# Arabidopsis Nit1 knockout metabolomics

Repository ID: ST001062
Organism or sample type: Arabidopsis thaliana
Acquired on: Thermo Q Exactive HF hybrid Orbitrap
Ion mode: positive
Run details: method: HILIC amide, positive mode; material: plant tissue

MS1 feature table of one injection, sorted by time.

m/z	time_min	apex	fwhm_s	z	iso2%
194.154	5.07	1.4e6	70	-	-
146.980	5.07	1.3e6	6	-	-
116.071	5.07	3.7e6	3	-	-
85.076	5.08	1.1e6	3	-	-
365.192	5.10	6.5e6	7	1	-
130.065	5.10	5.8e6	2	-	-
400.237	5.10	2.1e6	4	-	-
579.171	5.10	7.4e6	3	1	8
175.115	5.10	6.2e6	4	1	-
116.071	5.10	5.6e6	5	-	-
516.180	5.10	2.9e6	3	1	-
433.114	5.10	2.1e6	3	-	-
492.150	5.10	1.4e6	4	1	-
140.071	5.11	5.4e6	7	1	-
176.111	5.12	3.4e6	3	-	-
70.065	5.13	6.1e6	5	1	-
196.046	5.14	5.1e6	4	1	9
117.057	5.14	3.6e6	3	-	-
339.166	5.14	2.1e6	7	-	-
158.089	5.14	1.3e6	5	-	-
118.065	5.15	2.4e6	31	-	-
124.112	5.15	3.8e6	3	-	-
204.088	5.15	2.8e6	3	-	-
100.076	5.16	7.8e6	3	-	-
481.135	5.16	2.7e6	2	1	-
464.108	5.16	1.5e6	4	-	-
112.076	5.17	7.4e6	2	-	-
249.116	5.17	5.9e6	3	1	2
353.171	5.17	3.4e6	4	1	-
454.171	5.17	2.7e6	4	-	-
92.037	5.17	1.3e6	3	-	-
293.117	5.18	6.8e6	3	1	4
102.128	5.18	4.3e6	3	-	-
162.095	5.18	2.6e6	2	-	-
301.140	5.18	1.2e6	5	1	-
188.128	5.18	1.2e6	28	-	-
490.229	5.18	1.2e6	3	-	-
144.982	5.19	2.9e6	14	1	44
506.166	5.20	4.1e6	3	1	6
326.124	5.21	2.4e6	4	1	-
